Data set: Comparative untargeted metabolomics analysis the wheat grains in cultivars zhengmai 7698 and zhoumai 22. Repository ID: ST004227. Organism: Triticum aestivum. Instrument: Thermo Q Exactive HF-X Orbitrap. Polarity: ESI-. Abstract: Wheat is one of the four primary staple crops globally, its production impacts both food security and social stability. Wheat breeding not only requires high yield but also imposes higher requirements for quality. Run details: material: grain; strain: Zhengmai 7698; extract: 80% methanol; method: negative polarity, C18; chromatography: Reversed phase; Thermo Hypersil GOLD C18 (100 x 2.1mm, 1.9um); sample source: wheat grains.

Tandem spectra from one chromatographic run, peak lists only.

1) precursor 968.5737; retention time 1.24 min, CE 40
+++ (over 50%): m/z 128.9599 300.9691 301.0124 380.8475 709.7292
++ (15 to 50%): m/z 107.9754 120.0075 353.1284 709.6129

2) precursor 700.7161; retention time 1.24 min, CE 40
+++ (over 50%): m/z 300.9885
++ (15 to 50%): m/z 112.9855 128.9594 280.9119 296.8852
+ (up to 15%): m/z 158.9834 208.8711 305.9006 339.8387 533.4937 673.9739 682.2377

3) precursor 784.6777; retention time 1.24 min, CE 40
+++ (over 50%): m/z 300.9919
++ (15 to 50%): m/z 112.9856 710.6687
+ (up to 15%): m/z 128.9590 131.8234 233.0161 274.2655 277.2633 280.9124 296.3448 363.7451 557.4332 726.1684 775.3029

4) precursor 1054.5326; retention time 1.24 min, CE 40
+++ (over 50%): m/z 128.9600 300.9659 301.0109
++ (15 to 50%): m/z 104.8933 188.9466 216.9285 380.8499 382.8436 620.6192 710.7776

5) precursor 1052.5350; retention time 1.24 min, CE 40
+++ (over 50%): m/z 300.9643 301.0087 709.6331
++ (15 to 50%): m/z 128.9591 132.8769 291.9620 419.8274 437.7237 648.4681 658.5596 726.5553 817.6968

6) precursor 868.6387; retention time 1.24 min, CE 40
+++ (over 50%): m/z 300.9935
++ (15 to 50%): m/z 128.9593 661.0255 810.8047

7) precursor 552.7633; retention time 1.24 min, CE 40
+++ (over 50%): m/z 128.9585 131.0452
++ (15 to 50%): m/z 113.0356 130.9565 215.0069
+ (up to 15%): m/z 114.0199 129.1563 212.9214 214.9211 217.0070 296.8855 298.8855 300.8808 300.9804

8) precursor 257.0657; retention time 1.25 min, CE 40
+++ (over 50%): m/z 131.0815 173.1036
+ (up to 15%): m/z 156.0769

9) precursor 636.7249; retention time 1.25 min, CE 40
+++ (over 50%): m/z 128.9599 131.0459 215.0097 301.0014
++ (15 to 50%): m/z 126.8355 434.1930

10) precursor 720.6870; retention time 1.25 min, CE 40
+++ (over 50%): m/z 300.9737 710.4504
++ (15 to 50%): m/z 63.9868 128.9590 131.0458 141.1233 298.2420 301.0163 322.1281

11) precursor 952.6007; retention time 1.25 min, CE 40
+++ (over 50%): m/z 301.0040
++ (15 to 50%): m/z 90.0296 146.1465 254.1272 330.9372 710.2165

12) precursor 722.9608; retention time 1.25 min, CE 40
+++ (over 50%): m/z 301.0013
++ (15 to 50%): m/z 128.9588 158.8828 214.8741 224.9286 435.9563 524.1982 651.5271

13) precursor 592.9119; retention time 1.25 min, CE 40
+++ (over 50%): m/z 128.9602 131.0818 173.1038 257.0666 301.0072 341.1093
++ (15 to 50%): m/z 108.9021 131.0465 300.9657 341.0326 424.7694
+ (up to 15%): m/z 112.9856 364.7648 387.7971

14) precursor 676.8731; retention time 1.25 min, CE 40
+++ (over 50%): m/z 300.9930
++ (15 to 50%): m/z 131.0825 473.2084 576.8155 578.8393

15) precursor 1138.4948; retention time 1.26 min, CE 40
+++ (over 50%): m/z 300.9686 301.0130 711.3438
++ (15 to 50%): m/z 87.1047 351.9476 392.1560

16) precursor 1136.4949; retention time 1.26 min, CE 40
+++ (over 50%): m/z 213.8914 213.9164
++ (15 to 50%): m/z 300.9966
+ (up to 15%): m/z 213.9604 768.2086

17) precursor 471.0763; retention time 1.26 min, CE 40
+++ (over 50%): m/z 128.9586
++ (15 to 50%): m/z 341.1090
+ (up to 15%): m/z 89.0239 218.1923

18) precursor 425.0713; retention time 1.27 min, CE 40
+++ (over 50%): m/z 108.9019 214.2727
++ (15 to 50%): m/z 78.9223 92.9274 94.9246 110.8986 113.0348 113.8470 131.0456 197.8328 214.2334 301.0026 341.1116 351.0414

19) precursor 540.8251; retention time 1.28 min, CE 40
+++ (over 50%): m/z 92.9267 94.9249 108.9009 503.1590
++ (15 to 50%): m/z 71.0130 78.9584 96.9686 110.8983 152.9962 179.0578 242.7922 316.7302 333.0617 504.1728

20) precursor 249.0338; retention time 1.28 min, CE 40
+++ (over 50%): m/z 131.0816 173.1037
++ (15 to 50%): m/z 112.8965 214.8097 214.8300 217.1262
+ (up to 15%): m/z 78.9584 110.8983 112.9855 211.0843 214.7614 214.7884 214.8537 217.0953

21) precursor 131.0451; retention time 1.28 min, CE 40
+++ (over 50%): m/z 51.8504 62.3465 70.7830 76.0068 113.2727 124.5757

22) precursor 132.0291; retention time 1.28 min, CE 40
+++ (over 50%): m/z 61.1618 62.3683 68.6956

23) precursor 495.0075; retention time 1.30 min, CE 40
+++ (over 50%): m/z 78.9578 421.0752
++ (15 to 50%): m/z 96.9685 150.9792 152.9949 171.0056 241.0118
+ (up to 15%): m/z 108.9015 110.8989 138.9797 300.9727 301.0163 315.0493

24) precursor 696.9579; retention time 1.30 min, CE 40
+++ (over 50%): m/z 175.8474 300.9831 315.2923
++ (15 to 50%): m/z 55.0407

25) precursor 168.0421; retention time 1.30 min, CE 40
+++ (over 50%): m/z 78.9578
++ (15 to 50%): m/z 96.9589

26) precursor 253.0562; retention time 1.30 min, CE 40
+++ (over 50%): m/z 101.0232 163.0239 253.0564
++ (15 to 50%): m/z 59.0126 71.0126 72.9919 89.0232 133.0132 143.0341
+ (up to 15%): m/z 73.0283 97.0282 99.0076 113.0233 193.0351

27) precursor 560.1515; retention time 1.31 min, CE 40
+++ (over 50%): m/z 213.8750 377.0855
++ (15 to 50%): m/z 78.9580 92.9277 168.0443 213.9015 218.0359 300.9783
+ (up to 15%): m/z 96.9692 118.1557 184.0054 188.1896 326.2972 341.1137

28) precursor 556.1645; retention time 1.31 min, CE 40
+++ (over 50%): m/z 214.0481
++ (15 to 50%): m/z 78.9579 140.0108
+ (up to 15%): m/z 72.0422 76.8804 152.9960 210.9511 222.1154 300.9992 302.7473 333.0625 343.8026

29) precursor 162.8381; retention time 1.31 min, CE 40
+++ (over 50%): m/z 162.8383
+ (up to 15%): m/z 59.0127 71.0132 72.9923 85.0289 101.0232

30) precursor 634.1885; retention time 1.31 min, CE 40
+++ (over 50%): m/z 242.0797
++ (15 to 50%): m/z 78.9584 168.0438 292.0760 300.9966 377.0919
+ (up to 15%): m/z 103.9925 215.9721 442.7040 506.5242 545.5699
